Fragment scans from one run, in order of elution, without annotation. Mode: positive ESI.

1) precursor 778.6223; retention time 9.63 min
(100.075 5) (118.086 28) (145.910 5) (160.098 4) (184.073 12) (252.145 88) (452.374 6) (477.889 5) (496.364 19) (498.378 12) (514.374 38) (516.389 9) (621.259 6) (679.749 6) (723.555 5) (723.712 6) (760.603 6) (778.623 100)

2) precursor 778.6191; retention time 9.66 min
(95.086 4) (118.086 29) (184.074 7) (216.125 6) (252.144 91) (252.168 9) (358.241 4) (376.797 4) (496.365 24) (498.379 14) (514.374 49) (516.391 16) (532.737 5) (778.619 100)

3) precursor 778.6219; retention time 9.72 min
(91.864 6) (100.076 6) (118.086 29) (184.074 8) (252.144 75) (452.372 4) (454.391 5) (454.548 3) (484.108 3) (496.362 22) (498.381 13) (514.373 41) (516.390 12) (649.574 3) (722.175 3) (778.620 100)

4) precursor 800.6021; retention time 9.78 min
(86.096 6) (99.067 5) (140.068 88) (166.862 8) (184.074 18) (415.281 11) (417.299 13) (654.370 6) (679.528 100) (683.882 6) (713.535 13) (738.600 8) (775.781 8) (800.597 45)

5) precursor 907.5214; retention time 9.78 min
(496.196 5) (513.178 9) (525.216 12) (601.229 19) (628.243 20) (629.231 100)

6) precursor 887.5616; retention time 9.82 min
(463.200 9) (535.224 7) (549.250 19) (608.263 26) (609.258 100) (887.570 10)

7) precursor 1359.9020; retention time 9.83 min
(539.242 100) (540.244 66) (615.257 5) (893.551 11) (894.561 18)

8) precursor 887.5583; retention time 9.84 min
(463.200 10) (493.204 4) (549.250 19) (593.239 4) (608.265 23) (609.258 100) (887.562 8)

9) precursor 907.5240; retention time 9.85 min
(513.178 8) (525.213 20) (601.229 33) (628.235 8) (629.227 100)

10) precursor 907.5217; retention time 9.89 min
(469.186 5) (513.177 12) (525.214 18) (601.231 29) (628.242 5) (629.227 100) (771.501 9)

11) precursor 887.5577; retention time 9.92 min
(463.199 15) (477.226 5) (549.252 13) (608.261 15) (609.257 100) (887.565 7)

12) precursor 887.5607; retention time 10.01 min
(87.945 5) (151.941 5) (275.827 7) (277.199 5) (463.197 12) (471.720 5) (475.211 8) (477.228 7) (549.248 25) (608.263 35) (609.258 100) (615.991 6) (636.748 5) (887.562 15)

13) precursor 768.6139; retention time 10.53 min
(142.881 4) (239.749 5) (279.084 5) (478.471 5) (624.742 5) (681.545 100) (694.575 33) (768.619 39)

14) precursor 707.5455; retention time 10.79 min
(80.047 4) (236.149 11) (269.880 4) (485.459 4) (647.525 20) (707.543 100)

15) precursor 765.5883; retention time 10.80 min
(179.987 3) (182.885 3) (188.184 3) (475.408 4) (479.245 5) (619.396 4) (678.409 11) (705.389 3) (733.389 3) (765.581 100)

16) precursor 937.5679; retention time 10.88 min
(298.166 5) (370.702 4) (496.403 5) (501.256 5) (529.245 15) (544.231 6) (557.239 14) (585.239 11) (589.267 11) (609.231 5) (617.159 5) (617.261 100) (710.600 5) (895.557 15)

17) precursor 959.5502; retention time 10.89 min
(82.902 7) (147.864 6) (290.904 6) (369.349 7) (523.240 7) (527.200 8) (545.214 100) (563.226 8) (567.225 6) (587.228 8) (599.249 10) (605.240 10) (649.226 56) (656.282 7) (673.668 7) (681.254 37) (903.146 8) (959.550 38)

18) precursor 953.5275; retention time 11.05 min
(455.173 9) (483.167 13) (487.199 6) (515.195 11) (516.200 4) (539.196 5) (555.189 5) (560.229 14) (587.215 13) (588.222 100) (615.210 21) (619.237 6) (629.223 5) (643.204 21) (647.231 10) (675.231 25)

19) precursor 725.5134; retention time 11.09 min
(88.981 3) (153.055 3) (236.150 11) (294.302 3) (349.241 3) (353.270 5) (469.278 15) (497.311 21) (525.288 3) (550.904 4) (725.513 100)

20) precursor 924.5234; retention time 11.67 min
(82.076 5) (125.860 6) (307.259 6) (525.214 100) (527.197 9) (541.211 8) (543.224 57) (555.187 42) (559.218 11) (587.213 41) (646.227 37)

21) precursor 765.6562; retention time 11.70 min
(144.102 11) (162.112 3) (236.149 67) (237.152 21) (482.386 14) (483.387 16) (500.393 23) (501.398 38) (765.659 100)

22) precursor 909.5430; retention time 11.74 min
(367.092 6) (399.926 6) (411.247 6) (498.184 12) (525.210 7) (526.217 18) (536.214 6) (537.227 90) (553.206 7) (555.238 27) (571.216 27) (572.227 17) (581.210 40) (587.256 12) (603.233 7) (613.233 25) (630.228 20) (631.246 100) (703.499 6) (897.254 6) (909.549 52)

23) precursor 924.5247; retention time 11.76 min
(497.221 4) (525.214 100) (527.195 8) (541.207 7) (543.225 63) (555.188 41) (559.220 8) (587.214 42) (628.218 12) (646.228 47)

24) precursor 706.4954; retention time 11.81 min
(327.078 11) (383.141 31) (439.204 51) (495.266 100) (551.329 58) (607.393 69) (663.455 34)

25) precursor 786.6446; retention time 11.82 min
(124.087 100) (699.554 38) (712.587 6)

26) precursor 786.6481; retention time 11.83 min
(124.087 100) (699.554 24) (712.587 5)

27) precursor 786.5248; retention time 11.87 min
(124.087 100) (699.554 18)

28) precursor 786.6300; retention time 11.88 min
(124.087 100) (417.297 5) (699.554 35) (712.585 7) (786.621 20)

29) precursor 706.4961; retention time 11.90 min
(327.078 10) (383.141 27) (439.203 52) (495.267 100) (551.328 43) (607.391 62) (663.454 37)

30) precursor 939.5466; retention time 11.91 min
(469.186 17) (501.213 14) (523.196 15) (524.201 19) (525.217 4) (541.208 17) (542.211 28) (573.236 26) (574.242 100) (601.233 9) (602.232 4) (629.226 9) (633.259 5) (660.244 14) (661.248 29)

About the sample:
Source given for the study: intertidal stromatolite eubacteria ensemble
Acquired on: Q Exactive
Preparation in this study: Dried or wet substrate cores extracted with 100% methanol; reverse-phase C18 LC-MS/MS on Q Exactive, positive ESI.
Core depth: bottom
Material: stromatolite substrate core
Method: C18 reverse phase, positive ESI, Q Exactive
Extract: methanol (100%)
Time: day 2
Setting: Middle of pool
Data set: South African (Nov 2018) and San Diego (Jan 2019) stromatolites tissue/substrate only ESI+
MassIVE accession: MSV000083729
